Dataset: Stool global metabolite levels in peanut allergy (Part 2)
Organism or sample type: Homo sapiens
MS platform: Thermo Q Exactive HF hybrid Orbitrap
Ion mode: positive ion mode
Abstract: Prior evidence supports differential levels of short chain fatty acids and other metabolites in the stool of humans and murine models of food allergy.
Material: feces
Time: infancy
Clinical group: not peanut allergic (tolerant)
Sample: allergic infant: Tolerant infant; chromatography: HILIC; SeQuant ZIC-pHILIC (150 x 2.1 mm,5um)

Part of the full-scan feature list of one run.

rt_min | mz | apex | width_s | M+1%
6.80 | 208.0639 | 1.4e5 | 27 | -
6.80 | 372.1745 | 1.4e5 | 23 | -
6.80 | 230.1031 | 1.2e5 | 28 | -
6.82 | 185.1111 | 7.1e5 | 21 | -
6.82 | 576.2305 | 6.1e5 | 26 | -
6.82 | 233.1129 | 4.4e5 | 29 | -
6.82 | 168.0658 | 4.2e5 | 44 | -
6.82 | 214.0861 | 3.3e5 | 20 | 28
6.82 | 402.1852 | 2.8e5 | 17 | -
6.82 | 327.1648 | 2.7e5 | 19 | -
6.82 | 327.1677 | 2.5e5 | 12 | -
6.82 | 170.0817 | 1.5e5 | 13 | -
6.82 | 182.0818 | 1.5e5 | 15 | -
6.82 | 133.0976 | 1.4e5 | 10 | -
6.82 | 226.1194 | 1.3e5 | 17 | -
6.82 | 216.1344 | 1.3e5 | 16 | -
6.82 | 372.1783 | 1.2e5 | 20 | -
6.82 | 194.0850 | 1.2e5 | 15 | -
6.85 | 324.1540 | 7.2e5 | 37 | 15
6.85 | 576.2264 | 6.0e5 | 40 | -
6.85 | 247.1087 | 4.5e5 | 13 | 29
6.85 | 305.1178 | 3.1e5 | 35 | -
6.85 | 286.1411 | 2.2e5 | 47 | -
6.85 | 183.0878 | 1.7e5 | 12 | -
6.85 | 431.2190 | 1.5e5 | 22 | -
6.85 | 224.1034 | 1.4e5 | 22 | -
6.85 | 503.2765 | 1.3e5 | 23 | -
6.85 | 152.0380 | 1.3e5 | 10 | -
6.85 | 271.1412 | 1.2e5 | 24 | -
6.87 | 209.0922 | 4.5e5 | 60 | -
6.87 | 178.1077 | 4.0e5 | 19 | -
6.87 | 144.9826 | 2.4e5 | 28 | -
6.87 | 172.0755 | 2.3e5 | 15 | -
6.87 | 236.1118 | 2.3e5 | 28 | -
6.87 | 204.0865 | 2.2e5 | 20 | -
6.87 | 213.0991 | 2.2e5 | 19 | -
6.87 | 188.1287 | 2.1e5 | 22 | -
6.87 | 239.1150 | 1.9e5 | 31 | -
6.87 | 206.1388 | 1.8e5 | 12 | -
6.87 | 198.0766 | 1.7e5 | 37 | -
6.87 | 241.5933 | 1.7e5 | 13 | -
6.87 | 327.1564 | 1.7e5 | 43 | -
6.87 | 243.1350 | 1.6e5 | 23 | -
6.87 | 166.1080 | 1.5e5 | 7 | -
6.87 | 249.1236 | 1.3e5 | 23 | -
6.87 | 222.1016 | 1.3e5 | 13 | -
6.87 | 251.1310 | 1.2e5 | 17 | -
6.89 | 203.1029 | 4.3e5 | 16 | -
6.89 | 161.0925 | 2.6e5 | 12 | -
6.89 | 455.2062 | 2.3e5 | 18 | -
6.89 | 101.0797 | 2.1e5 | 20 | -
6.89 | 222.0883 | 2.0e5 | 23 | -
6.89 | 185.0925 | 1.7e5 | 18 | -
6.89 | 239.1127 | 1.7e5 | 23 | -
6.89 | 802.3236 | 1.6e5 | 29 | 54
6.89 | 227.9188 | 1.4e5 | 30 | -
6.89 | 113.0351 | 1.4e5 | 9 | -
6.89 | 225.0881 | 1.3e5 | 22 | -
6.92 | 324.1566 | 7.7e5 | 37 | 13
6.92 | 217.1187 | 5.5e5 | 29 | 13
6.92 | 345.1752 | 4.3e5 | 35 | -
6.92 | 186.5832 | 3.0e5 | 22 | 26
6.92 | 213.1059 | 2.6e5 | 18 | -
6.92 | 98.0971 | 2.3e5 | 16 | -
6.92 | 327.1533 | 2.1e5 | 16 | -
6.92 | 370.1951 | 2.1e5 | 22 | -
6.92 | 262.1638 | 2.1e5 | 13 | -
6.92 | 281.1481 | 2.0e5 | 29 | -
6.92 | 222.0870 | 1.9e5 | 32 | -
6.92 | 272.1229 | 1.7e5 | 35 | -
6.92 | 255.1444 | 1.7e5 | 32 | -
6.92 | 115.0591 | 1.5e5 | 17 | -
6.92 | 550.2489 | 1.5e5 | 27 | -
6.94 | 305.1149 | 3.2e5 | 39 | -
6.94 | 164.0922 | 2.5e5 | 18 | -
6.94 | 215.0489 | 2.4e5 | 25 | -
6.94 | 243.0966 | 1.9e5 | 9 | -
6.94 | 271.1384 | 1.7e5 | 10 | -
6.94 | 577.2335 | 1.5e5 | 9 | -
6.94 | 330.1567 | 1.4e5 | 9 | -
6.94 | 152.0380 | 1.3e5 | 13 | -
6.97 | 167.1299 | 3.8e5 | 15 | -
6.97 | 233.1141 | 3.3e5 | 17 | -
6.97 | 133.0694 | 2.5e5 | 14 | -
6.97 | 162.1128 | 1.6e5 | 13 | -
6.97 | 370.1991 | 1.6e5 | 17 | -
6.97 | 577.2314 | 1.6e5 | 36 | -
6.97 | 90.0919 | 1.4e5 | 6 | -
6.97 | 149.0238 | 1.3e5 | 16 | -
6.97 | 93.0552 | 1.2e5 | 15 | -
7.00 | 341.1834 | 2.8e5 | 12 | -
7.00 | 194.1029 | 2.0e5 | 9 | -
7.00 | 123.0408 | 1.3e5 | 31 | -
7.02 | 167.0518 | 3.6e5 | 26 | -
7.02 | 394.1872 | 1.9e5 | 27 | -
7.02 | 180.1365 | 1.4e5 | 13 | -
7.02 | 358.1623 | 1.4e5 | 40 | -
7.02 | 358.1856 | 1.4e5 | 16 | -
7.02 | 300.3372 | 1.3e5 | 15 | -
7.02 | 158.0929 | 1.2e5 | 9 | -
7.05 | 190.0771 | 5.7e5 | 20 | 16
7.05 | 212.1126 | 4.6e5 | 26 | -
7.05 | 174.1130 | 4.4e5 | 12 | -
7.05 | 332.1718 | 4.2e5 | 15 | 24
7.05 | 98.0607 | 4.1e5 | 22 | -
7.05 | 164.0923 | 3.4e5 | 23 | -
7.05 | 184.1631 | 3.0e5 | 20 | -
7.05 | 341.1801 | 2.5e5 | 17 | -
7.05 | 144.0660 | 2.3e5 | 16 | -
7.05 | 243.1329 | 2.2e5 | 34 | -
7.05 | 103.0548 | 1.8e5 | 15 | -
7.05 | 126.0661 | 1.7e5 | 18 | -
7.05 | 342.1957 | 1.7e5 | 11 | -
7.05 | 164.0708 | 1.6e5 | 18 | -
7.05 | 493.2270 | 1.6e5 | 15 | -
7.05 | 276.1453 | 1.6e5 | 38 | -
7.05 | 272.1255 | 1.6e5 | 40 | -
7.05 | 181.0976 | 1.5e5 | 18 | -
7.05 | 206.1393 | 1.4e5 | 24 | -
7.05 | 618.2765 | 1.4e5 | 19 | -
7.07 | 402.2073 | 7.1e5 | 17 | 15
7.07 | 332.1687 | 5.8e5 | 10 | 18
7.07 | 192.1234 | 4.8e5 | 17 | -
7.07 | 187.1080 | 3.3e5 | 28 | -
7.07 | 119.0706 | 3.1e5 | 17 | -
7.07 | 126.0668 | 3.1e5 | 17 | -
7.07 | 203.1032 | 2.9e5 | 25 | -
7.07 | 189.1238 | 2.9e5 | 7 | -
7.07 | 151.0428 | 2.7e5 | 8 | -
7.07 | 701.2793 | 2.7e5 | 23 | -
7.07 | 204.0872 | 2.3e5 | 44 | -
7.07 | 208.1040 | 2.3e5 | 9 | -
7.07 | 193.0972 | 2.1e5 | 24 | -
7.07 | 416.1695 | 2.0e5 | 22 | -
7.07 | 200.1030 | 2.0e5 | 9 | -
7.07 | 166.1252 | 1.9e5 | 17 | -
7.07 | 214.0911 | 1.8e5 | 16 | -
7.07 | 359.2672 | 1.7e5 | 38 | -
7.07 | 325.1606 | 1.5e5 | 7 | -
7.07 | 520.2479 | 1.4e5 | 29 | -
7.07 | 138.0431 | 1.4e5 | 6 | -
7.07 | 240.1240 | 1.3e5 | 14 | -
7.07 | 128.0711 | 1.2e5 | 15 | -
7.07 | 302.1262 | 1.2e5 | 13 | -
7.10 | 171.1132 | 6.9e5 | 26 | -
7.10 | 175.1106 | 6.3e5 | 17 | -
7.10 | 166.0507 | 5.2e5 | 17 | -
7.10 | 131.0707 | 5.2e5 | 20 | -
7.10 | 284.1253 | 2.6e5 | 39 | -
7.10 | 184.0724 | 2.4e5 | 26 | -
7.10 | 202.1078 | 2.1e5 | 48 | -
7.10 | 232.1190 | 2.0e5 | 4 | -
7.10 | 276.1430 | 1.8e5 | 21 | -
7.10 | 342.2000 | 1.8e5 | 15 | -
7.10 | 208.0647 | 1.6e5 | 16 | -
7.10 | 278.1156 | 1.5e5 | 39 | -
7.10 | 288.0908 | 1.5e5 | 23 | -
7.10 | 210.1125 | 1.4e5 | 12 | -
7.10 | 178.5590 | 1.4e5 | 9 | -
7.10 | 179.0835 | 1.3e5 | 20 | -
7.10 | 322.1498 | 1.3e5 | 10 | -
7.10 | 166.1262 | 1.2e5 | 14 | -
7.12 | 227.1654 | 6.4e5 | 23 | -
7.12 | 315.2011 | 3.5e5 | 65 | -
7.12 | 215.1393 | 3.2e5 | 16 | -
7.12 | 159.0283 | 2.9e5 | 10 | -
7.12 | 408.2221 | 2.2e5 | 27 | -
7.12 | 101.0603 | 2.0e5 | 13 | -
7.12 | 159.0655 | 1.5e5 | 14 | -
7.12 | 245.1329 | 1.5e5 | 23 | -
7.12 | 288.0930 | 1.4e5 | 17 | -
7.12 | 245.1124 | 1.4e5 | 38 | -
7.12 | 244.0276 | 1.3e5 | 7 | -
7.12 | 216.0879 | 1.3e5 | 6 | -
7.14 | 75.0448 | 4.7e5 | 17 | -
7.14 | 167.1309 | 4.6e5 | 16 | -
7.14 | 359.2634 | 2.1e5 | 34 | -
7.14 | 194.1023 | 1.9e5 | 33 | -
7.14 | 242.1314 | 1.9e5 | 15 | -
7.14 | 154.0727 | 1.6e5 | 15 | -
7.14 | 80.0632 | 1.5e5 | 33 | -
7.14 | 185.1152 | 1.3e5 | 13 | -
7.17 | 284.1227 | 2.6e5 | 36 | -
7.17 | 227.1394 | 2.6e5 | 14 | -
7.17 | 137.0176 | 1.5e5 | 14 | -
7.17 | 219.6128 | 1.3e5 | 20 | -
7.17 | 70.0660 | 1.3e5 | 19 | -
7.17 | 298.1119 | 1.2e5 | 11 | -
7.19 | 166.0504 | 3.2e5 | 10 | -
7.19 | 217.1192 | 3.0e5 | 7 | -
7.19 | 255.1327 | 2.4e5 | 37 | -
7.19 | 214.0862 | 1.5e5 | 26 | -
7.19 | 118.0867 | 1.3e5 | 32 | -
7.19 | 195.0880 | 1.3e5 | 19 | -
7.21 | 253.1190 | 2.4e5 | 37 | -
7.21 | 208.1043 | 2.2e5 | 16 | -
7.21 | 200.0924 | 2.0e5 | 26 | -
7.21 | 363.1392 | 1.8e5 | 21 | -
7.21 | 181.0977 | 1.8e5 | 10 | -
7.21 | 180.0658 | 1.7e5 | 11 | -
7.21 | 196.0608 | 1.6e5 | 10 | -
7.21 | 259.1581 | 1.4e5 | 15 | -
7.21 | 179.0816 | 1.3e5 | 17 | -
7.21 | 130.0866 | 1.2e5 | 12 | -
7.21 | 148.0605 | 1.2e5 | 8 | -
7.23 | 280.1376 | 2.8e5 | 19 | -
7.23 | 215.1396 | 2.4e5 | 30 | -
7.23 | 363.1431 | 2.1e5 | 18 | -
7.23 | 451.2501 | 1.7e5 | 24 | -
7.23 | 236.1834 | 1.5e5 | 15 | -
7.23 | 231.0973 | 1.4e5 | 5 | -
7.23 | 213.1228 | 1.2e5 | 8 | -
7.26 | 228.0993 | 5.3e5 | 19 | -
7.26 | 156.0659 | 4.2e5 | 14 | -
7.26 | 253.1171 | 2.7e5 | 23 | -
7.26 | 178.0939 | 2.6e5 | 17 | -
7.26 | 330.1674 | 1.9e5 | 23 | -
7.26 | 216.0869 | 1.8e5 | 20 | -
7.26 | 245.1142 | 1.6e5 | 26 | -
7.26 | 111.0558 | 1.5e5 | 38 | -
7.26 | 233.1493 | 1.2e5 | 14 | -
7.28 | 227.1373 | 3.7e5 | 24 | -
7.28 | 303.1563 | 1.8e5 | 12 | -
7.28 | 101.0797 | 1.8e5 | 36 | -
7.28 | 203.1178 | 1.6e5 | 13 | -
7.30 | 205.1187 | 4.8e5 | 35 | -
7.30 | 226.1085 | 2.3e5 | 40 | -
7.30 | 131.0709 | 2.2e5 | 6 | -
7.30 | 242.1223 | 2.0e5 | 23 | -
7.30 | 133.0975 | 1.9e5 | 26 | -
7.30 | 151.0969 | 1.8e5 | 14 | -
7.30 | 119.0709 | 1.6e5 | 6 | -
7.30 | 455.2064 | 1.4e5 | 17 | -
7.30 | 180.0660 | 1.4e5 | 20 | -
7.33 | 227.1634 | 5.1e5 | 12 | -
7.33 | 170.0816 | 4.2e5 | 19 | -
7.33 | 156.0661 | 4.1e5 | 12 | -
7.33 | 218.1392 | 3.9e5 | 15 | -
7.33 | 224.0924 | 3.6e5 | 35 | -
7.33 | 208.1182 | 3.5e5 | 18 | -
7.33 | 213.0991 | 3.0e5 | 33 | -
7.33 | 151.0429 | 3.0e5 | 20 | -
7.33 | 280.1404 | 2.8e5 | 23 | -
7.33 | 192.1235 | 2.7e5 | 16 | -
7.33 | 84.0452 | 2.6e5 | 12 | -
7.33 | 255.1351 | 2.2e5 | 30 | -
7.33 | 451.2453 | 1.8e5 | 25 | -
7.33 | 196.0608 | 1.7e5 | 12 | -
7.33 | 148.0608 | 1.7e5 | 15 | -
7.33 | 400.1691 | 1.2e5 | 20 | -
7.33 | 202.0714 | 1.2e5 | 9 | -
7.33 | 400.1737 | 1.2e5 | 19 | -
7.33 | 298.1145 | 1.2e5 | 7 | -
7.35 | 112.0510 | 7.1e5 | 15 | -
7.35 | 315.2039 | 3.5e5 | 48 | 26
7.35 | 259.1279 | 3.4e5 | 23 | 21
7.35 | 186.1127 | 3.3e5 | 15 | -
7.35 | 315.1650 | 1.6e5 | 25 | -
7.35 | 242.1244 | 1.5e5 | 31 | -
7.35 | 243.0862 | 1.4e5 | 27 | -
7.35 | 230.0989 | 1.3e5 | 20 | -
7.35 | 283.1386 | 1.2e5 | 13 | -
7.35 | 230.1030 | 1.2e5 | 18 | -
7.37 | 183.0769 | 6.0e5 | 31 | 11
7.37 | 259.1299 | 4.0e5 | 19 | 17
7.37 | 159.1131 | 2.3e5 | 38 | -
7.37 | 224.1136 | 2.0e5 | 17 | -
7.37 | 151.0970 | 1.9e5 | 12 | -
7.37 | 213.1238 | 1.9e5 | 19 | -
7.37 | 253.1288 | 1.6e5 | 34 | -
7.37 | 260.0663 | 1.5e5 | 12 | -
7.39 | 210.0766 | 4.8e5 | 16 | 14
7.39 | 159.1134 | 2.4e5 | 17 | -
7.39 | 164.0673 | 2.0e5 | 38 | -
7.39 | 188.1286 | 1.8e5 | 27 | -
7.39 | 173.0924 | 1.6e5 | 15 | -
7.39 | 377.1898 | 1.3e5 | 36 | -
7.39 | 337.1450 | 1.3e5 | 16 | -
7.41 | 186.0877 | 4.9e5 | 20 | -
7.41 | 156.0771 | 2.1e5 | 9 | -
7.41 | 155.0456 | 1.5e5 | 19 | -
7.41 | 123.0404 | 1.2e5 | 29 | -
7.43 | 167.0377 | 7.2e5 | 23 | -
7.43 | 186.1131 | 2.0e5 | 8 | -
7.43 | 253.1305 | 1.7e5 | 26 | -
7.43 | 186.0913 | 1.5e5 | 15 | -
7.43 | 96.0450 | 1.3e5 | 17 | -
7.46 | 213.0872 | 3.2e5 | 25 | -
7.46 | 169.0612 | 1.9e5 | 24 | -
7.46 | 243.0878 | 1.7e5 | 15 | -
7.46 | 224.1138 | 1.2e5 | 11 | -
7.48 | 215.1030 | 6.1e5 | 38 | -
7.48 | 246.1439 | 3.5e5 | 29 | -
7.48 | 208.0973 | 2.6e5 | 19 | -
7.48 | 231.1175 | 1.6e5 | 7 | -
7.48 | 252.0969 | 1.4e5 | 20 | -
7.48 | 257.0945 | 1.4e5 | 26 | -
7.48 | 637.3210 | 1.2e5 | 14 | -
7.48 | 222.0800 | 1.2e5 | 30 | -
7.50 | 186.0765 | 5.4e5 | 32 | 13
7.50 | 158.1180 | 3.7e5 | 20 | -
7.50 | 220.1182 | 3.2e5 | 16 | -
7.50 | 196.0609 | 2.0e5 | 16 | -
7.50 | 146.9808 | 1.7e5 | 45 | -
7.50 | 248.1119 | 1.7e5 | 28 | -
7.50 | 139.0983 | 1.6e5 | 16 | -
7.50 | 182.0273 | 1.4e5 | 13 | -
7.50 | 250.0892 | 1.4e5 | 20 | -
7.50 | 257.0964 | 1.4e5 | 16 | -
7.50 | 283.1222 | 1.3e5 | 22 | -
7.50 | 231.0975 | 1.1e5 | 16 | -
7.52 | 246.1457 | 4.8e5 | 32 | -
7.52 | 303.1536 | 4.2e5 | 19 | 22
7.52 | 301.6263 | 4.0e5 | 26 | -
7.52 | 144.9826 | 3.9e5 | 39 | -
7.52 | 217.1547 | 2.6e5 | 28 | -
7.52 | 212.5862 | 2.5e5 | 20 | -
7.52 | 144.0811 | 1.7e5 | 21 | -
7.52 | 156.0774 | 1.4e5 | 17 | -
7.52 | 637.3269 | 1.3e5 | 16 | -
7.55 | 303.1562 | 5.5e5 | 13 | 17
7.55 | 301.6294 | 3.0e5 | 19 | -
7.55 | 213.0879 | 2.9e5 | 19 | -
7.55 | 133.0977 | 1.6e5 | 28 | -
7.55 | 163.1333 | 1.4e5 | 24 | -
7.55 | 222.1026 | 1.4e5 | 14 | -
7.55 | 236.1490 | 1.3e5 | 22 | -
7.55 | 224.0925 | 1.3e5 | 8 | -
7.55 | 236.1842 | 1.3e5 | 12 | -
7.57 | 132.1299 | 4.8e5 | 15 | -
7.57 | 271.1385 | 1.6e5 | 29 | -
7.57 | 215.0941 | 1.5e5 | 20 | -
7.57 | 140.1007 | 1.5e5 | 16 | -
7.57 | 114.0555 | 1.2e5 | 8 | -
7.57 | 222.0963 | 1.2e5 | 21 | -
7.57 | 80.0632 | 1.2e5 | 31 | -
7.60 | 185.1016 | 4.5e5 | 17 | -
7.60 | 198.0761 | 3.2e5 | 11 | -
7.60 | 181.0977 | 2.0e5 | 25 | -
7.60 | 90.0920 | 1.4e5 | 26 | -
7.60 | 324.1271 | 1.3e5 | 24 | -
7.62 | 500.2381 | 3.7e5 | 22 | 35
7.62 | 261.0933 | 1.3e5 | 30 | -
7.62 | 268.1195 | 1.2e5 | 16 | -
7.62 | 238.1275 | 1.2e5 | 53 | -
7.64 | 500.2336 | 4.3e5 | 26 | 31
7.64 | 216.0974 | 3.7e5 | 12 | -
7.64 | 173.1289 | 2.2e5 | 16 | -
7.64 | 271.1414 | 1.9e5 | 32 | -
7.64 | 261.0961 | 1.5e5 | 27 | -
7.64 | 187.1320 | 1.3e5 | 5 | -
7.64 | 266.1235 | 1.2e5 | 12 | -
7.66 | 344.1800 | 4.8e5 | 28 | 17
7.66 | 256.1378 | 2.5e5 | 20 | -
7.66 | 260.1254 | 2.1e5 | 9 | -
7.66 | 268.1223 | 1.5e5 | 10 | -
7.66 | 129.0550 | 1.4e5 | 21 | -
7.66 | 238.1292 | 1.4e5 | 8 | -
7.69 | 158.0817 | 4.4e5 | 16 | -
7.69 | 262.1661 | 4.3e5 | 12 | 13
7.69 | 132.0753 | 3.8e5 | 14 | -
7.69 | 222.1336 | 3.7e5 | 14 | -
7.69 | 363.1200 | 3.4e5 | 16 | -
7.69 | 174.1128 | 3.1e5 | 28 | -
7.69 | 235.1200 | 3.0e5 | 16 | -
7.69 | 251.1029 | 2.2e5 | 15 | -
7.69 | 340.1769 | 2.2e5 | 18 | -
7.69 | 340.1728 | 2.1e5 | 15 | -
7.69 | 117.0915 | 1.4e5 | 20 | -
7.69 | 226.0719 | 1.3e5 | 31 | -
7.69 | 309.6530 | 1.2e5 | 12 | -
7.69 | 374.1925 | 1.2e5 | 13 | -
7.69 | 245.1381 | 1.2e5 | 7 | -
7.69 | 523.2544 | 1.2e5 | 9 | -
7.71 | 254.1129 | 6.2e5 | 18 | -
7.71 | 216.0985 | 4.3e5 | 18 | -
7.71 | 262.1639 | 4.2e5 | 15 | 14
7.71 | 344.1834 | 3.9e5 | 34 | 21
7.71 | 363.1237 | 2.8e5 | 11 | -
7.71 | 179.0818 | 2.5e5 | 13 | -
7.71 | 251.1046 | 2.5e5 | 13 | -
7.71 | 256.1399 | 2.2e5 | 16 | -
7.71 | 260.1229 | 2.2e5 | 20 | -
7.71 | 240.2080 | 1.8e5 | 15 | -
7.71 | 261.1459 | 1.5e5 | 15 | -
7.71 | 443.1903 | 1.5e5 | 18 | -
7.71 | 250.0868 | 1.4e5 | 11 | -
7.71 | 189.1236 | 1.3e5 | 18 | -
7.71 | 314.1067 | 1.3e5 | 10 | -
7.71 | 227.2256 | 1.3e5 | 7 | -
7.71 | 246.0982 | 1.2e5 | 9 | -
7.71 | 269.1250 | 1.2e5 | 8 | -
7.71 | 194.0816 | 1.1e5 | 18 | -
7.74 | 178.1078 | 4.2e5 | 19 | -
7.74 | 223.0712 | 3.3e5 | 15 | -
7.74 | 234.1340 | 2.2e5 | 12 | -
7.74 | 215.1396 | 2.2e5 | 26 | -
7.74 | 232.1186 | 2.0e5 | 19 | -
7.74 | 214.0915 | 1.9e5 | 16 | -
7.74 | 236.1845 | 1.6e5 | 11 | -
